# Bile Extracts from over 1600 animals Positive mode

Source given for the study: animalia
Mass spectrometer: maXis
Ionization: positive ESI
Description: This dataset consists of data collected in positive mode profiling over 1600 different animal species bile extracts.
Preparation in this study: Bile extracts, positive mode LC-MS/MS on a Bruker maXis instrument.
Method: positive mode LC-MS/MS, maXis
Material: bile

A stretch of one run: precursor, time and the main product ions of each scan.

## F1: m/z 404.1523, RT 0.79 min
185.041	3
223.070	3
224.083	5
242.077	5
242.100	16
260.103	2
287.108	30
288.121	4
333.112	4
404.150	100

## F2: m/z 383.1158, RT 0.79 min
124.080	10
184.102	35
202.081	9
202.111	63
203.054	100
204.059	7
220.118	71
221.116	9
252.080	13
280.073	9

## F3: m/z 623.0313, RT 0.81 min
393.969	24
413.975	15
415.975	14
455.989	24
475.993	22
477.989	40
540.006	99
541.012	14
558.018	33
623.034	100

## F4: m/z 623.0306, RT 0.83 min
393.971	22
413.976	17
415.973	15
455.987	19
475.998	22
477.988	39
540.007	100
541.002	12
558.019	31
623.032	90

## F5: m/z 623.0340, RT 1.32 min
331.955	14
393.971	26
413.973	17
415.972	13
455.989	22
475.993	25
477.992	43
540.006	100
558.018	34
623.032	87

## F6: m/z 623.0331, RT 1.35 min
393.969	24
413.975	15
415.971	15
455.988	20
475.994	24
477.990	37
540.006	100
541.008	12
558.018	31
623.031	91

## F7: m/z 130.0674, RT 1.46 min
103.052	12
130.066	100

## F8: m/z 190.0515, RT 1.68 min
116.051	20
134.061	5
144.049	18
162.056	100
163.050	10

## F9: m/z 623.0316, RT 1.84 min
331.955	15
393.972	27
413.977	18
415.967	15
455.984	20
475.993	22
477.990	45
540.007	100
558.018	35
623.032	98

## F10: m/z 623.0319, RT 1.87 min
331.954	15
393.970	22
413.976	16
415.974	12
455.986	22
475.994	26
477.990	36
540.007	100
558.015	34
623.031	89

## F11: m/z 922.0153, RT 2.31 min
237.112	2
375.077	2
389.207	2
420.126	3
467.165	2
495.082	2
497.105	3
560.075	2
677.954	4
922.018	100

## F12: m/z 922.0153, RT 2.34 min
241.052	4
277.004	3
370.122	3
446.013	3
497.105	4
509.076	4
509.108	4
678.012	3
790.012	8
922.015	100

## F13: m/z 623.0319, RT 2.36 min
331.954	14
393.970	19
413.976	16
415.974	14
455.984	17
475.994	21
477.989	39
540.006	100
558.015	33
623.030	91

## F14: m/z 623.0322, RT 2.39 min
331.953	13
393.970	22
415.975	14
455.990	21
475.991	23
477.988	43
540.006	100
541.007	14
558.020	36
623.033	93

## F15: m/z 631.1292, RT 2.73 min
293.043	69
294.044	19
299.060	6
301.068	6
455.011	7
455.095	100
456.098	18
457.094	6
469.054	14
631.122	21

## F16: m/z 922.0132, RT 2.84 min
290.107	4
330.087	4
340.091	4
352.075	4
364.106	4
465.128	5
477.120	5
482.125	4
511.100	4
922.009	100

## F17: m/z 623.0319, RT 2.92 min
331.953	12
393.974	18
413.977	12
415.973	13
455.986	19
475.989	22
477.991	36
540.006	100
558.017	33
623.032	91

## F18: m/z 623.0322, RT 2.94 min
331.953	13
393.969	25
413.977	15
455.987	23
475.993	21
477.989	38
540.007	100
541.008	13
558.016	38
623.031	95

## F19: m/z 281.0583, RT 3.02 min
108.048	9
109.071	11
128.053	37
146.063	100
147.065	13
149.017	7
156.047	10
174.062	8
204.037	7
213.121	8

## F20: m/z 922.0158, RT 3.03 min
168.033	3
248.094	3
271.054	5
283.108	4
285.082	7
321.149	4
342.142	3
426.159	4
476.110	3
922.010	100

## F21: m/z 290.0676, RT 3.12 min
109.065	17
126.026	14
137.021	7
137.062	100
138.061	7
165.029	9
165.055	62
201.059	6
245.104	6
273.075	6

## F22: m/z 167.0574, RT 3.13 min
107.057	9
115.008	15
121.090	10
133.014	43
134.015	17
135.014	11
149.042	8
151.026	100
152.023	10
167.057	38

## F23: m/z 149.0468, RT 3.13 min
104.062	9
115.005	26
118.069	12
118.975	10
133.016	100
134.006	13
134.994	14

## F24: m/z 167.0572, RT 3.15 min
120.082	8
125.096	10
133.018	49
137.084	16
138.056	9
151.026	100
152.024	15

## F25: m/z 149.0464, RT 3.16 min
102.964	12
103.059	34
115.003	16
129.039	15
133.013	100
133.064	13
134.974	13

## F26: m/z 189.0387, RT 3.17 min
132.933	4
144.077	5
149.045	7
151.030	16
163.063	5
167.060	17
169.034	100
170.033	11

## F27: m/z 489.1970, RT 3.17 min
126.024	52
148.005	100
175.150	14
193.164	15
220.131	13
221.158	22
305.133	22
328.159	11
346.165	14
430.141	11

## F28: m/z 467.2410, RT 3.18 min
126.023	42
153.130	22
217.145	48
245.047	15
255.158	14
288.127	19
341.242	16
342.227	100
343.232	16
467.239	47

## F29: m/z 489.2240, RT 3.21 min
148.005	100
220.130	12
281.103	6
304.140	7
305.133	20
328.110	8
328.127	9
430.150	12
431.158	9
489.223	17

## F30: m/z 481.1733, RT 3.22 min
126.021	23
241.099	41
248.165	22
255.110	100
256.099	78
283.106	46
284.094	53
285.096	25
302.097	20
344.123	20
